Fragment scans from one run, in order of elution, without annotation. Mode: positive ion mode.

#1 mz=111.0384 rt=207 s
strong (>30%): 78.0004 85.0987 87.0044 88.0003 88.0237 90.0070 96.0069 97.0272 99.0162 100.0350 109.0333
medium (5-30%): 88.1104 95.8609 97.0068

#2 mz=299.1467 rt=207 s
strong (>30%): 87.0444 137.0960 177.1366 194.9375 223.1399 239.2400 252.1630 256.9362 263.1197 283.0949 283.1540 284.1517 292.0573 299.1451

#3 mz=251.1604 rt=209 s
strong (>30%): 115.0721 133.0827 145.1001 186.1163 193.1155 211.0876 223.0776 237.1618 251.1631
medium (5-30%): 133.9717 203.1546 232.9225 233.1562 235.2066

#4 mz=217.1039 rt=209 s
strong (>30%): 80.9474 141.0956 155.0667 157.9366 162.1084 183.1370 199.0976 199.1202 205.1314 217.1037
medium (5-30%): 174.0835 174.9554 201.1535 211.9550

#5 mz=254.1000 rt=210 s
strong (>30%): 87.0441 118.9208 135.1131 148.0507 151.1532 153.0114 153.9744 159.0652 172.0956 178.0320 212.0186 213.9275 221.7789 254.0994

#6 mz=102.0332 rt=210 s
strong (>30%): 79.0165 88.0233 97.0263
medium (5-30%): 88.0581

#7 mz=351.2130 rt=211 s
strong (>30%): 101.0620 276.1231 293.1487 351.2125
medium (5-30%): 131.0016 175.1315 223.0240 235.1241 236.0883 256.2038 289.0853 301.1776 307.1233 333.2043

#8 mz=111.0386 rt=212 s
strong (>30%): 87.0041 88.0226 96.0094 97.0302 99.0132 100.0315
medium (5-30%): 89.9485 98.9568

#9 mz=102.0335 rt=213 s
strong (>30%): 79.0191 80.0147 88.0213 102.0336
medium (5-30%): 97.0314

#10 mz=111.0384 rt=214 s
strong (>30%): 87.0029 88.0227 97.0280 105.9930 108.0185
medium (5-30%): 79.0167 88.1178 98.0177 99.0130

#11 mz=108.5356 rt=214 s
strong (>30%): 79.0185 87.0017 97.0244 97.9646 98.1083
medium (5-30%): 96.0030

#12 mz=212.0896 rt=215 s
strong (>30%): 98.1024 120.1031 130.0864 149.0635 149.0950 150.0456 171.0646 171.9419 176.0324 192.0781 193.1154 193.9257 202.1041 204.0594

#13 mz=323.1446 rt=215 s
strong (>30%): 85.1005 109.0249 137.0540 157.0160 167.1354 213.1112 245.2130 252.1219 267.0651 276.1166 283.9037 303.1093 321.1674 323.1461

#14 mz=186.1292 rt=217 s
strong (>30%): 101.0641 127.0897 145.1008 151.0726 153.0607 154.9504 163.1150 163.1334 167.0992 172.0959 174.0442 175.0790 181.1205 186.1302

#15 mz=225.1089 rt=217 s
strong (>30%): 107.0826 109.0686 113.0573 151.1117 167.0738 171.0855 191.1371 225.1068
medium (5-30%): 115.9674 123.1130 150.0603 157.9716 165.1292 209.1340

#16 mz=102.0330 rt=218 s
strong (>30%): 79.0168 88.0221 88.0395 91.0226 97.0292

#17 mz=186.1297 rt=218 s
strong (>30%): 95.0839 127.0973 132.9658 133.0965 143.0862 145.1026 147.9855 149.0951 163.1133 167.1098 169.0835 181.1253 186.1304
medium (5-30%): 99.0696

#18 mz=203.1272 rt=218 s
strong (>30%): 112.1229 144.9637 179.1026 181.0259 182.0223 203.1248
medium (5-30%): 115.1084 139.1121 144.0007 145.0235 160.9664 175.0632 185.1149 188.1313

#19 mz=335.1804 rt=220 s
strong (>30%): 120.0203 155.1063 165.0883 221.1222 249.1510 255.0596 273.1418 274.0132 277.0909 291.2187 292.0776 317.1501 333.2014 335.1808

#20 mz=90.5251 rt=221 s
strong (>30%): 88.0238

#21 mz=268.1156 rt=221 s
strong (>30%): 97.1066 137.0935 183.0992 207.1889 208.0944 211.0355 211.1308 221.1161 225.1129 244.8799 246.0666 247.1186 253.0791 263.9198

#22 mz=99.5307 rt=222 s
strong (>30%): 79.0198 80.9420 80.9885 97.0276

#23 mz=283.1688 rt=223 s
strong (>30%): 89.0570 101.0600 107.0480 121.0613 125.1282 131.0745 133.0597 139.0323 182.9862 185.0410 221.0896 238.1423 267.1711 283.1649

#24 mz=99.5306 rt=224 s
strong (>30%): 88.0244 97.0295

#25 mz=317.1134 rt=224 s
strong (>30%): 107.0475 237.1157 241.0285 255.0882 275.1265 317.1168
medium (5-30%): 98.9745 149.0586 167.1045 184.1336 196.9409 202.0820 253.1076 300.1504

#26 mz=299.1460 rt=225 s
strong (>30%): 299.1466
medium (5-30%): 144.0889 149.0901 166.0167 187.0503 195.0956 199.1369 211.9404 240.0881 257.2485 257.2963 261.1370 275.2551 283.2676

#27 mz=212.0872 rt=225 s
strong (>30%): 89.0589 91.0510 105.0332 107.0887 127.1152 130.0841 133.1033 149.0586 151.9803 172.0905 188.0685 193.1246 202.1046 212.0869

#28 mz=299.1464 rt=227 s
strong (>30%): 141.0956 257.2536 281.0471 299.1441
medium (5-30%): 89.0581 181.0847 197.0609 199.0724 225.1130 238.1056 245.8734 257.0446 275.2519 294.0855

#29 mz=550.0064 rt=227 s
strong (>30%): 121.0439 128.0740 173.0620 191.1397 193.0850 242.1347 273.9375 302.0270 326.1773 365.2148 367.2196 435.1336 540.5312 548.2802

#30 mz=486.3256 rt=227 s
strong (>30%): 207.1035 469.3232 486.3248
medium (5-30%): 139.0370 231.0784 246.0854 261.0054 265.0839 271.0792 300.8949 311.1218 339.0765 369.2490 440.2449

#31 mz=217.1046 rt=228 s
strong (>30%): 153.1246 158.0839 198.9378 217.1055
medium (5-30%): 132.0984 192.9718

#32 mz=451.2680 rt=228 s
strong (>30%): 187.1020 449.2473 451.2706
medium (5-30%): 105.0658 113.0657 183.0965 192.0781 226.1013 267.9885 287.0542 307.1059 319.1393 433.2667 437.0515

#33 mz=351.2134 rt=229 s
strong (>30%): 351.2124
medium (5-30%): 121.1007 123.0798 141.0578 141.0861 160.0822 181.0820 192.1056 232.9861 308.2357 311.8550 315.1636 349.1946 349.6859

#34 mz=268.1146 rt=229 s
strong (>30%): 97.1007 98.1063 101.0600 107.0455 172.0957 179.1451 180.0615 184.0878 210.0519 230.9968 233.1561 251.0593 252.1313 268.1122

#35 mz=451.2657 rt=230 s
strong (>30%): 95.0490 205.0886 211.0962 221.1547 225.1159 251.7401 261.1338 291.1712 303.0989 308.1345 367.2348 420.3741 449.2480 451.2723

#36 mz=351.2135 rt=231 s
strong (>30%): 351.2126
medium (5-30%): 134.9999 198.7725 223.0775 242.0327 267.0912 267.1626 293.0909 295.2014 317.1360 326.9785 331.1145 347.7667 349.1568

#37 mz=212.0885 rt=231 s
strong (>30%): 97.9941 133.0850 133.9648 134.0085 137.0564 137.0913 158.0240 169.9484 183.1504 192.0313 193.1596 200.0554 212.0872
medium (5-30%): 172.9548

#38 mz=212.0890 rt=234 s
strong (>30%): 83.0209 107.0866 125.0594 130.0849 135.0645 155.1905 164.1981 167.1052 177.1234 187.9731 188.0822 193.0049 200.0947 212.0852

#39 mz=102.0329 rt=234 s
strong (>30%): 88.0237 97.0293
medium (5-30%): 79.0173 80.0307

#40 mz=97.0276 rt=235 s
strong (>30%): 78.9955 86.0089 87.0055 97.0303

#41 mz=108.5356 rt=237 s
strong (>30%): 87.0017 90.9449 91.0150 96.0050

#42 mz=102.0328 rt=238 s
strong (>30%): 79.0189 84.9576
medium (5-30%): 89.1134

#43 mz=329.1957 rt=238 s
strong (>30%): 127.1175 133.0919 137.0029 171.1167 172.1037 191.1041 195.9436 200.0807 267.1172 270.0363 286.2702 295.1922 299.0874 312.1818

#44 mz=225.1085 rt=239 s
strong (>30%): 225.1083
medium (5-30%): 125.0572 149.1315 163.1452 165.0577 174.9606 184.0770 185.0898 189.0923 192.1333 195.0652 196.9438 199.0388 223.1874

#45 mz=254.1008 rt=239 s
strong (>30%): 93.0709 133.0896 150.1382 172.0970 207.1035 234.1133 235.1273 254.1037
medium (5-30%): 99.0399 137.0564 141.0838 143.0481 173.1016 195.1346

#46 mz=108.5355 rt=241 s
strong (>30%): 87.0011 97.0243 98.0118

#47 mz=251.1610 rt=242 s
strong (>30%): 186.0891 215.1475 251.1609
medium (5-30%): 83.0499 97.9941 106.0728 117.0896 125.0660 167.9485 170.9788 191.0161 191.1728 192.0864 241.0996

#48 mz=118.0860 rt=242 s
strong (>30%): 118.0856
medium (5-30%): 108.0123

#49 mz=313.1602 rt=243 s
strong (>30%): 123.0842 135.0853 139.1120 149.0587 153.0533 179.0999 189.1142 194.9985 202.1584 223.1280 227.9974 261.2239 267.0684 313.1638

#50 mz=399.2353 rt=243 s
strong (>30%): 101.0621 137.0960 173.0804 181.1222 237.0822 248.1041 249.0789 254.1050 255.1105 261.1243 269.1255 355.3367 399.2360
medium (5-30%): 336.9385

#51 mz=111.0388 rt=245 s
strong (>30%): 79.0202 87.0027 88.0222 96.0094 97.0239 98.0059 99.0154 100.0315 100.0514 105.0129 106.0196
medium (5-30%): 100.1309 106.1301 108.1115

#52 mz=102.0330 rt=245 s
strong (>30%): 79.0203 88.0209 97.0278
medium (5-30%): 84.9575

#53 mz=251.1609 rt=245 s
strong (>30%): 88.0488 109.0706 110.0819 117.0960 151.0481 151.1092 165.1266 199.1650 211.1308 222.0217 223.0567 235.0906 238.1147 251.1627

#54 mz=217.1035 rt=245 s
strong (>30%): 93.0671 101.0560 113.9594 129.9753 153.0876 154.9899 174.9264 177.0043 193.1237 201.1477 209.9713 217.1035
medium (5-30%): 115.9780 183.1019

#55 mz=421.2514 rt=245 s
strong (>30%): 171.1244 187.1509 221.1103 247.0888 249.2074 251.1664 258.1772 271.1086 275.2155 360.1116 370.2664 371.1154 403.2632 419.2314

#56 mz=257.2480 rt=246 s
strong (>30%): 82.0709 85.0968 93.0698 119.0249 135.0784 137.0587 171.0984 181.1542 212.1996 213.1954 216.0494 228.1204
medium (5-30%): 163.0334 178.1912

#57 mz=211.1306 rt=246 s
strong (>30%): 81.0798 109.1038 127.0367 130.0833 135.1165 153.0852 153.9645 164.0783 166.1551 169.0891 175.1473 193.1209 195.1234 211.1317

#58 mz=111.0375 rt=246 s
strong (>30%): 78.0004 79.0167 88.0021 88.0229 96.0069 97.0263 99.0113 99.8645 102.0316 106.0319 108.0185
medium (5-30%): 96.1257

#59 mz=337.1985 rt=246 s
strong (>30%): 337.2001
medium (5-30%): 101.0600 176.9091 204.1417 209.0476 257.8994 259.1683 267.0846 271.0039 278.1883 279.1175 335.0654 335.1746 335.2146

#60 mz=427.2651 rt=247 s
strong (>30%): 103.0764 227.1337 235.1241 243.1597 264.1784 286.1086 295.1603 309.1228 314.1974 329.2145 333.1940 355.1306 425.1604 427.2651

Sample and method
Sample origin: Homo sapiens
Mass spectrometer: maXis
Clinical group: healthy
Method: C18 positive ESI, maXis Q-TOF
Treatment: personal products before study
Time: week 0
Material: skin swab, Foot
Study: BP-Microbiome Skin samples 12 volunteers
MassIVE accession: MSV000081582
